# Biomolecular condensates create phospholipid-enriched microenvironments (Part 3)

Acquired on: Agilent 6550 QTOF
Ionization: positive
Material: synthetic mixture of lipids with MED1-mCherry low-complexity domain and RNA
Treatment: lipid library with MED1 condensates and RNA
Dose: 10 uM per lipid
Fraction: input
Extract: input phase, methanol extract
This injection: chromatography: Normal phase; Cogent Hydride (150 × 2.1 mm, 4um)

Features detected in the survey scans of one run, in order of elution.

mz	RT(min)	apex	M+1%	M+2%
124.076	0.16	3.9e3	-	-
179.143	0.16	1.7e3	-	-
374.253	0.16	1.6e3	-	-
119.086	0.16	1.4e3	-	-
282.249	0.16	1.4e3	-	-
401.309	0.16	1.2e3	-	-
290.197	0.20	1.7e3	-	-
395.315	0.20	1.5e3	-	-
525.504	0.20	1.0e3	-	-
386.363	0.21	1.9e3	-	-
327.225	0.21	1.9e3	-	-
497.436	0.21	1.8e3	-	-
332.279	0.21	1.6e3	-	-
419.314	0.21	1.5e3	-	-
360.239	0.21	1.4e3	-	-
428.408	0.21	1.4e3	-	-
457.405	0.21	1.4e3	-	-
196.135	0.21	1.3e3	-	-
385.386	0.21	1.2e3	-	-
342.229	0.21	1.2e3	-	-
275.202	0.21	1.0e3	-	-
335.221	0.23	1.3e3	-	-
214.149	0.25	1.6e3	-	-
357.276	0.26	2.2e3	-	-
139.093	0.26	2.1e3	-	-
360.276	0.26	1.9e3	-	-
384.275	0.26	1.8e3	-	-
149.096	0.26	1.5e3	-	-
195.174	0.26	1.4e3	-	-
154.124	0.26	1.3e3	-	-
438.432	0.26	1.3e3	-	-
124.101	0.26	1.1e3	-	-
206.153	0.26	1.0e3	-	-
436.341	0.28	1.0e3	-	-
239.127	0.30	1.7e3	-	-
273.224	0.30	1.6e3	-	-
268.234	0.30	1.5e3	-	-
152.107	0.31	1.9e3	-	-
293.173	0.31	1.6e3	-	-
240.167	0.31	1.6e3	-	-
500.427	0.31	1.4e3	-	-
278.212	0.31	1.4e3	-	-
223.206	0.31	1.3e3	-	-
218.175	0.31	1.3e3	-	-
470.454	0.31	1.0e3	-	-
359.298	0.35	1.7e3	-	-
429.377	0.35	1.1e3	-	-
116.107	0.36	1.8e3	-	-
226.187	0.36	1.4e3	-	-
250.181	0.36	1.4e3	-	-
166.087	0.36	1.4e3	-	-
511.487	0.36	1.2e3	-	-
424.419	0.36	1.1e3	-	-
179.143	0.38	9.3e2	-	-
458.348	0.40	1.5e3	-	-
260.151	0.40	1.5e3	-	-
312.220	0.40	1.4e3	-	-
198.155	0.40	1.4e3	-	-
427.354	0.40	1.3e3	-	-
453.368	0.40	1.3e3	-	-
540.496	0.40	1.3e3	-	-
424.382	0.40	1.2e3	-	-
305.212	0.40	1.0e3	-	-
340.291	0.41	2.4e3	-	-
453.401	0.41	2.1e3	-	-
372.345	0.41	2.0e3	-	-
399.326	0.41	1.6e3	-	-
427.431	0.41	1.6e3	-	-
481.462	0.41	1.4e3	-	-
594.580	0.41	1.3e3	-	-
253.252	0.41	1.2e3	-	-
566.514	0.41	1.2e3	-	-
141.127	0.45	2.4e3	-	-
331.266	0.45	1.3e3	-	-
194.118	0.45	1.3e3	-	-
402.284	0.45	1.2e3	-	-
335.256	0.45	1.1e3	-	-
335.294	0.45	1.0e3	-	-
124.076	0.46	4.1e3	-	-
239.237	0.46	1.4e3	-	-
395.315	0.46	1.3e3	-	-
318.262	0.46	1.3e3	-	-
388.268	0.46	1.1e3	-	-
438.432	0.46	9.3e2	-	-
204.159	0.48	1.4e3	-	-
254.219	0.48	1.1e3	-	-
410.367	0.48	1.1e3	-	-
357.355	0.48	1.1e3	-	-
469.397	0.48	1.1e3	-	-
467.381	0.48	1.1e3	-	-
287.240	0.49	2.2e3	-	-
91.054	0.49	1.7e3	-	-
313.211	0.49	1.4e3	-	-
552.495	0.49	1.3e3	-	-
374.255	0.49	1.1e3	-	-
485.436	0.49	8.5e2	-	-
453.397	0.51	1.7e3	-	-
358.329	0.51	1.7e3	-	-
139.093	0.51	1.6e3	-	-
159.103	0.51	1.6e3	-	-
